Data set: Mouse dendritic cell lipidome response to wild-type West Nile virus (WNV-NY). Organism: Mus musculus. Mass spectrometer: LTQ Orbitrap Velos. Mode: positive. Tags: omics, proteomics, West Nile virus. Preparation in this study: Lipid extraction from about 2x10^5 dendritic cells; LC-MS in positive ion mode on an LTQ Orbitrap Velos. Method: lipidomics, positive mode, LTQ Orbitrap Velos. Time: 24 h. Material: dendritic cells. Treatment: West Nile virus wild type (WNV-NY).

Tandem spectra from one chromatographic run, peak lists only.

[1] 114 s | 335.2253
149.0367 (6)
165.0739 (4)
193.0636 (9)
195.1379 (13)
205.0651 (12)
223.0550 (5)
250.9122 (5)
279.6899 (12)
289.1985 (9)
291.0488 (8)
292.8079 (6)
303.2701 (5)
304.0307 (4)
317.1927 (100)

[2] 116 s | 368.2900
125.0689 (3)
142.0508 (7)
169.0868 (7)
181.1579 (3)
186.0624 (3)
198.0195 (3)
198.1138 (100)
205.1263 (4)
290.1771 (16)
296.1500 (3)
308.1902 (4)
327.0813 (13)
332.2225 (4)
350.1985 (41)

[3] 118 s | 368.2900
198.1667 (69)
223.2540 (6)
282.8909 (5)
287.2674 (7)
290.2972 (28)
292.1655 (7)
305.2167 (4)
309.3183 (6)
310.2345 (7)
318.2715 (5)
323.3371 (8)
327.1544 (20)
350.2326 (100)
351.2631 (46)

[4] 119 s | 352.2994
137.0273 (10)
202.8290 (13)
264.1854 (15)
267.0450 (33)
282.2102 (18)
289.2645 (12)
306.3326 (10)
307.2234 (22)
308.1837 (9)
319.7926 (15)
324.1341 (27)
326.0148 (11)
334.2118 (100)
335.1707 (98)

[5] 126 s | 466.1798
259.0623 (13)
260.0444 (3)
327.0968 (7)
352.3124 (3)
387.7691 (9)
392.2380 (3)
394.3421 (3)
420.7788 (5)
421.4155 (4)
434.2215 (23)
438.3712 (8)
447.6575 (7)
449.0590 (100)
457.2844 (6)

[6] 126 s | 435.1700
98.9850 (67)
117.0108 (13)
135.0210 (3)
147.0224 (6)
165.0325 (29)
183.0430 (82)
198.9944 (2)
210.9508 (11)
215.0832 (4)
229.0042 (100)
277.9629 (2)
379.1093 (7)
416.3161 (2)
435.1715 (5)

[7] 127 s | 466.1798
201.0760 (5)
259.0482 (11)
260.0653 (11)
296.1698 (5)
406.2238 (13)
410.1714 (15)
420.4194 (9)
421.4746 (15)
434.2245 (60)
437.2211 (18)
447.3020 (7)
448.1834 (38)
449.1044 (100)
449.7143 (5)

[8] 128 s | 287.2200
177.0509 (100)
178.1384 (12)
189.0670 (4)
223.0022 (5)
225.0109 (11)
231.0699 (9)
242.2464 (5)
243.1817 (6)
255.1058 (4)
259.1238 (11)
269.1708 (23)
270.3005 (5)
271.2352 (5)
278.2915 (5)

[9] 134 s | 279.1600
95.0862 (100)
109.1022 (39)
121.1018 (46)
123.1186 (55)
135.1171 (36)
137.1328 (37)
149.0246 (40)
209.1562 (33)
261.0920 (65)
261.1489 (61)
261.1855 (64)
261.2242 (58)
262.2276 (37)
273.3170 (29)

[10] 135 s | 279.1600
149.1078 (26)
167.1192 (13)
181.1977 (10)
191.1039 (4)
193.1126 (6)
205.1079 (72)
209.1562 (13)
223.1064 (17)
233.2545 (8)
243.2978 (30)
247.0231 (6)
251.1478 (19)
261.2819 (100)
262.2177 (21)

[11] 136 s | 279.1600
95.1082 (8)
149.1382 (29)
167.1067 (8)
177.2159 (8)
181.2252 (11)
201.1352 (6)
203.0947 (9)
205.1436 (73)
209.1945 (11)
219.0964 (15)
243.1781 (34)
260.0994 (7)
261.2337 (100)
262.2774 (16)

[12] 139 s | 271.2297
128.9542 (41)
135.1172 (40)
153.1280 (44)
199.1343 (71)
217.1449 (100)
231.9225 (67)
253.1985 (35)

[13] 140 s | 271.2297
149.1273 (4)
155.1714 (4)
178.9745 (4)
186.1997 (6)
194.9556 (4)
197.1765 (14)
199.1535 (45)
203.0818 (6)
217.1171 (4)
235.1927 (25)
239.1224 (9)
253.1974 (100)
254.1025 (16)
258.0952 (4)

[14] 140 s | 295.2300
166.0879 (4)
239.0573 (3)
249.2246 (3)
250.2263 (7)
277.2180 (26)
278.2218 (100)
295.2276 (51)

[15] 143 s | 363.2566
149.0600 (28)
177.0966 (16)
210.0562 (8)
225.2290 (14)
247.1020 (100)
249.2223 (17)
265.1797 (8)
285.2302 (8)
307.1622 (16)
316.3068 (35)
327.2938 (8)
345.3790 (49)
346.2825 (13)
353.7736 (9)

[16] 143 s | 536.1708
149.0459 (47)
167.0565 (19)
221.0859 (7)
223.0653 (11)
239.0970 (7)
281.0530 (43)
299.0637 (100)
326.9720 (3)
344.9785 (21)
355.0779 (4)
359.0298 (12)
415.0397 (51)
446.1601 (3)
503.1103 (3)

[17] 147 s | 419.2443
71.0571 (18)
127.1218 (30)
275.1825 (38)
293.3228 (16)
329.2150 (16)
347.2391 (15)
356.1234 (19)
359.2845 (34)
361.8359 (21)
363.1145 (91)
374.8775 (21)
401.1368 (100)
402.2737 (66)
404.2966 (24)

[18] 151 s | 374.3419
285.0430 (12)
289.0047 (14)
311.3588 (25)
319.2161 (27)
328.9568 (95)
329.8943 (11)
336.0311 (13)
343.2889 (14)
346.3237 (19)
356.1410 (41)
357.0907 (100)
358.1891 (71)
364.7721 (19)
366.1871 (13)

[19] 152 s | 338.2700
139.0871 (10)
150.1222 (9)
236.0807 (9)
267.1230 (18)
278.2635 (17)
279.2625 (17)
280.2923 (15)
293.2337 (22)
295.0687 (9)
296.1811 (10)
309.2348 (9)
320.1197 (100)
321.0630 (89)
329.1993 (9)

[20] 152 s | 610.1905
149.0461 (15)
167.0567 (8)
221.0860 (23)
239.0963 (17)
281.0534 (11)
285.0117 (24)
299.0642 (22)
344.9795 (4)
355.0724 (100)
377.9958 (3)
400.9887 (10)
415.0401 (11)
416.8137 (3)
419.0012 (5)

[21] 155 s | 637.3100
226.1306 (2)
393.0882 (6)
525.1849 (22)
581.2479 (100)
637.3103 (32)

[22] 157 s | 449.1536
200.0110 (4)
213.7516 (4)
260.9935 (10)
300.7462 (5)
337.0261 (49)
361.4439 (5)
393.0890 (100)
449.1524 (15)

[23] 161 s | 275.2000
131.0327 (8)
159.1833 (6)
163.0899 (11)
177.1794 (7)
179.0738 (5)
183.1039 (5)
189.2232 (5)
201.1090 (10)
216.1609 (6)
229.2137 (17)
232.9766 (5)
239.0899 (9)
257.2148 (100)
258.1982 (19)

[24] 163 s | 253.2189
121.0400 (4)
125.0870 (3)
127.0824 (7)
141.0954 (6)
151.1039 (6)
155.0835 (6)
174.9752 (10)
176.9272 (9)
197.0839 (6)
207.2152 (13)
217.1821 (27)
225.1219 (12)
235.2402 (100)
236.1871 (13)

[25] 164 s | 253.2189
99.1072 (3)
127.1314 (4)
141.0572 (4)
147.0353 (4)
151.1884 (7)
175.0262 (7)
176.9997 (8)
195.0488 (3)
207.1916 (15)
211.1224 (4)
217.2270 (35)
225.1974 (4)
235.1243 (100)
236.1628 (10)

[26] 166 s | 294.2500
113.0970 (3)
165.1288 (11)
170.1188 (3)
231.2125 (2)
249.2237 (4)
259.2079 (5)
276.2347 (3)
277.2186 (100)

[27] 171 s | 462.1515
129.0074 (6)
276.2229 (6)
325.2909 (5)
349.2596 (7)
370.0126 (8)
376.7156 (13)
417.6812 (22)
425.8142 (10)
433.2271 (28)
440.3384 (12)
444.0890 (24)
445.1634 (100)
452.2929 (5)
453.2674 (7)

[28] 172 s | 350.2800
128.8940 (83)
160.8600 (74)
196.8341 (77)
204.1476 (98)
215.8935 (83)
223.1072 (97)
278.2278 (83)
290.1794 (100)
295.1445 (82)
335.0039 (81)
336.1845 (94)

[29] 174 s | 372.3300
147.1393 (9)
220.1851 (17)
260.2096 (26)
309.1988 (13)
313.9048 (13)
327.2545 (67)
328.1136 (11)
329.1036 (20)
334.3142 (23)
336.1848 (53)
337.2595 (13)
355.1653 (53)
356.0403 (100)
357.1093 (14)

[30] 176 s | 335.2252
98.1177 (4)
121.0295 (35)
125.1185 (4)
128.9549 (11)
194.1174 (5)
220.9611 (4)
241.0515 (23)
275.1213 (12)
303.1162 (26)
317.2614 (100)
318.2313 (4)

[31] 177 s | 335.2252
149.0225 (9)
224.0667 (4)
233.2804 (4)
257.1865 (4)
271.1026 (3)
277.2651 (7)
279.0725 (3)
291.2567 (3)
299.2267 (5)
303.0727 (7)
307.3807 (5)
317.2072 (100)
318.2248 (16)
326.7563 (7)

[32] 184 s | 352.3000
197.0795 (15)
250.0410 (20)
279.2635 (20)
282.2336 (20)
289.2122 (16)
292.2478 (18)
293.1579 (46)
300.2844 (14)
308.1528 (13)
320.2548 (35)
325.1523 (13)
334.2306 (100)
335.1388 (23)
336.0509 (13)

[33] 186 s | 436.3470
228.9810 (15)
230.0334 (7)
322.9081 (9)
323.9467 (5)
324.9519 (16)
373.3012 (9)
379.3017 (7)
380.2188 (12)
391.2480 (100)
392.0844 (9)
418.1224 (19)
419.1277 (26)
420.2394 (7)
427.4683 (12)

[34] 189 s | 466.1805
208.1956 (5)
241.2317 (6)
259.0769 (15)
260.0486 (7)
388.1903 (8)
409.2265 (12)
410.1992 (14)
421.2805 (23)
434.1887 (100)
436.2295 (6)
437.2785 (8)
439.1045 (5)
448.3848 (28)
449.1340 (70)

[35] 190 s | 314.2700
182.1249 (3)
232.2318 (2)
243.2364 (5)
261.2227 (6)
278.3278 (20)
279.2313 (14)
283.9489 (2)
296.3570 (100)
297.2484 (12)

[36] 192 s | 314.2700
149.0041 (2)
181.1514 (2)
238.2086 (2)
251.1556 (3)
261.1374 (5)
278.2562 (17)
279.2416 (15)
296.2539 (100)
297.2203 (6)
299.7764 (3)

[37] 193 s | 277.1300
149.1316 (4)
151.1454 (5)
159.1963 (5)
162.2083 (8)
176.1700 (4)
203.1631 (16)
220.1449 (7)
221.1543 (23)
241.2442 (7)
242.2270 (30)
245.2519 (7)
249.2847 (5)
259.1922 (49)
260.2434 (100)

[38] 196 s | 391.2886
71.0929 (12)
113.0643 (31)
148.9460 (86)
167.0485 (25)
261.0668 (23)
277.9938 (7)
279.0918 (100)
307.0728 (3)
335.2233 (3)
348.6871 (4)
359.1396 (2)
363.2347 (3)
373.2336 (19)
374.1830 (3)

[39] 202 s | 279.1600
127.0439 (17)
149.1638 (34)
159.1528 (10)
167.1290 (13)
187.1695 (10)
204.9820 (66)
209.2181 (24)
221.0083 (17)
223.0717 (17)
233.1839 (12)
243.1375 (38)
244.2186 (17)
261.2075 (100)
262.2600 (57)

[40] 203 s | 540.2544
313.1231 (3)
331.1331 (16)
369.1857 (22)
377.0943 (11)
387.1964 (41)
409.1209 (31)
433.1577 (52)
439.1321 (10)
465.1842 (81)
495.1948 (100)

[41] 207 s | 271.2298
100.8818 (57)
106.9697 (63)
128.9557 (100)
129.0578 (60)
173.1347 (70)
224.1743 (68)
230.1434 (70)
259.8628 (72)
262.2057 (66)

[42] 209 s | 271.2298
159.0216 (10)
167.2024 (10)
185.1308 (14)
199.1364 (8)
211.0586 (14)
214.2429 (5)
224.8574 (7)
227.1130 (6)
235.1511 (15)
236.1987 (6)
243.0982 (16)
244.1053 (5)
253.1222 (100)
254.2528 (28)

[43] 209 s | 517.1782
409.1784 (48)
410.1816 (5)
455.1395 (46)
456.1446 (4)
487.1656 (9)
488.1630 (1)
517.1772 (100)

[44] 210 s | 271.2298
123.0810 (36)
126.1416 (27)
155.1238 (27)
187.0245 (46)
211.0656 (61)
215.0389 (84)
226.1033 (33)
228.0455 (46)
229.1218 (62)
235.2980 (100)
237.1743 (55)
239.0975 (41)
254.1427 (29)
255.1781 (38)

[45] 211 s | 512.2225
357.0954 (25)
431.7742 (28)
436.3645 (19)
449.4552 (45)
455.8608 (17)
468.2657 (39)
469.2151 (31)
476.8666 (32)
480.4566 (30)
481.2975 (30)
493.9150 (89)
494.7554 (100)
495.3587 (64)
503.6132 (60)

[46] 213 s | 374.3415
283.2451 (7)
294.3349 (11)
311.3668 (44)
312.3393 (12)
316.3322 (10)
317.1352 (16)
319.2113 (15)
329.3335 (100)
336.2188 (7)
339.1821 (17)
346.2183 (8)
356.3358 (28)
357.2365 (27)
358.3094 (12)

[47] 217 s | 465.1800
117.0109 (18)
147.0219 (9)
175.0166 (8)
181.0277 (13)
195.0433 (12)
213.0538 (31)
231.0803 (7)
259.0155 (26)
321.0310 (8)
331.1330 (100)
369.1859 (13)
377.0941 (37)
387.1961 (25)
433.1574 (49)

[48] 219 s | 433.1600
147.0516 (2)
210.9286 (4)
241.0111 (2)
285.0955 (2)
319.0077 (5)
320.9478 (65)
322.8972 (12)
347.0870 (3)
373.0304 (4)
377.0992 (100)
378.0323 (10)
415.2568 (10)
416.2182 (6)
419.0024 (2)

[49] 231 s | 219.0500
119.0626 (4)
141.0358 (100)
145.1200 (16)
162.2021 (11)
163.1825 (25)
177.1203 (9)
200.8409 (3)
202.0312 (11)

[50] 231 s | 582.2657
199.0221 (4)
237.9124 (5)
241.1707 (5)
331.1335 (9)
369.1849 (18)
377.0885 (9)
379.1580 (5)
387.1958 (35)
409.1230 (29)
433.1574 (38)
439.1277 (7)
465.1840 (75)
485.3808 (4)
495.1949 (100)

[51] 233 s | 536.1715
149.0460 (45)
167.0570 (20)
221.0854 (8)
223.0651 (8)
225.0447 (4)
239.0963 (6)
281.0534 (48)
299.0641 (100)
341.0239 (5)
344.9795 (18)
355.0739 (5)
359.0315 (16)
415.0403 (47)
503.1103 (4)

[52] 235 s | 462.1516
194.9952 (6)
198.7672 (5)
274.1184 (4)
282.1897 (9)
355.4309 (4)
398.4648 (13)
399.6575 (4)
402.3372 (5)
407.2036 (13)
417.2427 (15)
433.1686 (15)
433.8389 (4)
443.9900 (23)
445.1610 (100)

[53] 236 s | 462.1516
291.2469 (4)
366.1504 (5)
376.9895 (4)
407.1334 (5)
417.2241 (6)
417.9548 (7)
426.4268 (4)
428.3672 (9)
433.1657 (11)
434.8226 (6)
444.1223 (25)
445.1856 (100)
452.0236 (6)
453.1346 (5)

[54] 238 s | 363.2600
149.0362 (17)
187.0966 (7)
247.0481 (100)
272.9818 (8)
303.9480 (7)
316.3142 (14)
317.3452 (18)
318.3773 (19)
321.1700 (6)
334.6725 (10)
345.0700 (39)
346.0313 (6)
347.1212 (9)
355.3239 (7)

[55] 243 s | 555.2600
379.2438 (10)
404.3336 (8)
470.0041 (13)
495.2037 (29)
496.2918 (42)
497.2872 (100)
509.7108 (22)
510.9319 (11)
511.9373 (16)
523.7005 (8)
536.9999 (41)
537.8208 (36)
546.3863 (9)
547.0090 (25)

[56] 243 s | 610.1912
149.0452 (13)
167.0577 (5)
221.0858 (25)
239.0963 (13)
281.0515 (14)
285.0109 (25)
299.0634 (26)
355.0725 (100)
395.3236 (4)
400.9869 (10)
403.7658 (4)
407.7650 (5)
415.0380 (9)
419.0000 (9)

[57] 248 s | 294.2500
231.2126 (2)
241.1970 (4)
249.2236 (17)
259.2080 (7)
277.2187 (100)

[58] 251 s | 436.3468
322.9816 (11)
324.3436 (7)
325.0418 (19)
338.3546 (4)
341.0731 (5)
375.2410 (7)
379.0748 (4)
380.0957 (5)
391.2616 (100)
391.9716 (12)
417.2600 (6)
418.2590 (16)
419.0585 (14)
420.2053 (5)

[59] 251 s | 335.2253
98.9201 (2)
121.0288 (4)
128.9547 (9)
198.0133 (3)
227.8183 (3)
303.1139 (4)
311.7112 (3)
317.2615 (100)

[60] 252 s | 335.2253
71.0175 (7)
113.1097 (4)
149.1187 (18)
204.9944 (39)
223.0962 (30)
246.1738 (3)
249.1271 (3)
252.9999 (3)
260.9597 (6)
289.1735 (4)
307.1703 (4)
317.2646 (100)
318.2645 (13)
318.9880 (3)

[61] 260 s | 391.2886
148.9553 (100)
167.0412 (31)
258.9308 (4)
261.1325 (19)
279.1612 (99)
310.1914 (3)
319.2486 (4)
323.9815 (3)
328.9860 (3)
346.2384 (12)
347.0588 (6)
350.7518 (5)
373.0767 (35)
374.1847 (19)

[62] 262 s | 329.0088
174.9974 (10)
177.0545 (4)
250.9195 (50)
252.9851 (100)
253.9557 (2)
311.2527 (8)

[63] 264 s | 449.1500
102.8932 (4)
109.0771 (13)
110.0601 (5)
128.9539 (5)
171.9477 (5)
260.9948 (6)
287.9670 (3)
311.9418 (5)
337.0258 (27)
351.0206 (4)
352.8101 (5)
393.0894 (100)
424.7289 (4)
449.1497 (27)

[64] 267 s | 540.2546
313.1226 (3)
331.1332 (15)
369.1857 (21)
377.0946 (10)
387.1963 (37)
409.1208 (29)
433.1578 (52)
439.1319 (10)
465.1844 (82)
495.1946 (100)

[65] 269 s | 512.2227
427.9785 (26)
438.8113 (19)
447.7851 (19)
448.9111 (15)
452.2041 (21)
466.5055 (27)
476.2983 (22)
480.1148 (45)
484.1717 (14)
486.3846 (24)
494.2334 (43)
495.1313 (100)
495.9759 (39)
503.8306 (43)

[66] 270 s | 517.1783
409.1783 (13)
455.1395 (13)
487.1661 (4)
517.1776 (100)

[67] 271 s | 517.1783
369.1122 (3)
385.1956 (3)
409.1591 (43)
410.2254 (12)
434.0778 (3)
455.0987 (100)
456.2460 (12)
487.1614 (56)
488.1780 (14)
494.6993 (6)
496.8566 (3)
499.1729 (18)
500.0955 (9)
508.6221 (6)

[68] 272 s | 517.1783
406.2873 (4)
409.2607 (61)
455.1367 (96)
456.2353 (19)
459.8221 (10)
464.1301 (6)
481.4699 (6)
482.1061 (10)
486.3568 (4)
487.1851 (100)
488.2294 (21)
499.1966 (29)
500.1265 (12)
509.1865 (13)

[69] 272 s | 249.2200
124.0768 (8)
130.1726 (1)
161.0975 (2)
163.1503 (2)
177.1657 (2)
179.1447 (6)
193.0662 (11)
193.1602 (3)
207.1409 (1)
207.9601 (1)
217.0875 (19)
231.1397 (2)
231.2124 (9)
249.2232 (100)

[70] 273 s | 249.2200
118.1203 (5)
121.1139 (5)
123.1547 (4)
124.1010 (5)
169.1248 (5)
175.1145 (6)
176.1162 (10)
179.1164 (4)
193.1529 (20)
215.9723 (6)
225.9817 (6)
231.1618 (100)
232.2091 (6)
234.2292 (4)

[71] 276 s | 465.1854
213.0478 (7)
258.9520 (33)
331.1984 (5)
377.1159 (4)
387.1691 (70)
409.1070 (43)
433.1339 (100)
433.8197 (4)
436.1893 (4)
447.0126 (5)

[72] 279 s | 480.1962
369.3108 (7)
395.0972 (2)
407.1127 (3)
424.1797 (26)
425.1019 (6)
451.3116 (20)
462.1844 (3)
463.2266 (100)
464.2404 (5)

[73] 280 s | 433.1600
147.1228 (3)
208.9261 (8)
211.0513 (3)
227.0577 (6)
320.9310 (60)
322.8791 (30)
344.8900 (3)
345.7691 (3)
347.1371 (10)
376.1842 (3)
377.1042 (100)
403.0815 (3)
415.1315 (10)
416.2979 (9)

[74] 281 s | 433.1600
208.8991 (7)
210.8846 (6)
320.9828 (56)
321.8463 (3)
322.8477 (23)
323.8949 (4)
347.1523 (7)
377.0616 (100)
377.9451 (4)
401.2231 (4)
415.1040 (8)
416.1964 (11)
424.1830 (5)
433.1572 (14)

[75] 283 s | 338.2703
183.2144 (18)
219.1937 (9)
260.1753 (10)
275.0442 (17)
281.0261 (9)
293.2768 (55)
297.0967 (12)
297.9400 (9)
306.2980 (10)
308.2587 (13)
320.2081 (79)
321.1517 (100)
322.0340 (10)
329.3208 (11)

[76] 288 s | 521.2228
361.2881 (3)
425.2895 (4)
458.3530 (5)
463.2975 (33)
465.2798 (3)
476.3716 (7)
477.2163 (6)
478.2224 (7)
485.1830 (7)
486.2929 (6)
503.3962 (34)
504.3774 (100)
505.3080 (4)
512.7946 (3)

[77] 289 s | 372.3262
260.2312 (17)
283.2857 (7)
291.2066 (8)
295.2681 (31)
296.0722 (19)
309.2219 (60)
317.1885 (25)
327.2329 (100)
330.1417 (8)
340.0030 (17)
354.2890 (56)
355.1249 (37)
356.2183 (60)
356.9472 (15)

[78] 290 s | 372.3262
242.0684 (10)
259.1733 (22)
260.0895 (16)
295.1818 (23)
309.2184 (40)
313.1511 (15)
317.2101 (40)
327.1564 (100)
334.2068 (24)
341.1557 (21)
354.1573 (78)
355.2296 (57)
356.1515 (82)
363.2833 (12)

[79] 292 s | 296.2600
184.1643 (2)
196.1167 (3)
243.1574 (9)
261.1776 (20)
278.2339 (37)
279.1972 (100)

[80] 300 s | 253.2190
111.1140 (4)
125.1263 (2)
137.1299 (3)
141.0794 (8)
151.1832 (3)
175.0695 (3)
177.0496 (2)
207.1747 (23)
217.1790 (18)
235.1836 (100)
236.0695 (6)

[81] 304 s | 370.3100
113.0644 (11)
253.1068 (21)
269.0612 (11)
293.1907 (56)
295.0915 (21)
300.0841 (11)
312.2781 (47)
314.2343 (30)
325.1922 (79)
326.0251 (18)
328.1078 (43)
338.2217 (13)
352.2617 (100)
353.2535 (40)

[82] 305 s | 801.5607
203.0764 (7)
219.0849 (100)
219.7766 (3)
504.2253 (3)
558.7454 (2)
560.1131 (5)
702.9259 (2)
728.3896 (10)
783.0790 (6)
784.3462 (33)

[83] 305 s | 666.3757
215.1445 (3)
223.0536 (4)
271.2076 (8)
279.1164 (11)
335.1797 (12)
433.1579 (6)
453.1270 (8)
509.1892 (41)
565.2530 (13)
621.3151 (100)

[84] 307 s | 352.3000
117.0110 (100)
118.0144 (46)
142.0741 (14)
147.0218 (57)
148.0250 (39)
165.0324 (31)
166.0359 (16)
175.0167 (25)
176.0208 (22)
177.0327 (29)
178.0360 (26)
228.0524 (16)
292.0242 (15)
322.0344 (76)

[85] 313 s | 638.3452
255.9511 (2)
311.1314 (4)
337.0258 (5)
393.0899 (8)
394.0883 (6)
429.2723 (2)
453.1737 (2)
470.1199 (3)
495.5568 (2)
525.1871 (7)
526.1871 (31)
581.2467 (16)
582.2507 (100)
600.2431 (2)

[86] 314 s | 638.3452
376.6562 (3)
445.6877 (3)
493.2599 (2)
525.3092 (5)
581.4320 (25)
582.2598 (100)
583.1998 (6)
620.4366 (3)
621.2906 (11)

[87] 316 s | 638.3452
351.2113 (2)
526.3321 (3)
581.2184 (19)
582.2136 (100)
583.3508 (6)
621.4439 (15)

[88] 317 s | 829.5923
219.0883 (100)
542.2827 (7)
552.1778 (6)
600.3922 (6)
644.2419 (10)
686.7502 (8)
716.0995 (5)
720.8916 (6)
744.9320 (9)
786.6077 (8)
811.4509 (12)
812.4141 (16)
819.7246 (6)
822.0382 (5)

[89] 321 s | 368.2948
181.0362 (10)
191.9509 (8)
198.0176 (16)
294.2592 (10)
305.2162 (14)
310.2527 (21)
322.1464 (8)
323.3088 (26)
327.1632 (21)
333.2435 (10)
336.2807 (18)
338.1547 (13)
350.2151 (100)
351.0980 (43)

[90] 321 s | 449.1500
109.0768 (5)
161.0196 (3)
260.9950 (10)
337.0253 (35)
392.1045 (4)
393.0877 (100)
449.1493 (27)

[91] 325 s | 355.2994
104.1331 (4)
200.2087 (3)
254.2101 (6)
255.2408 (16)
267.1259 (17)
276.2226 (18)
292.1999 (100)
297.1476 (4)
299.2916 (9)
310.2286 (14)
323.2255 (7)
325.0852 (7)
337.2825 (22)
338.2473 (7)
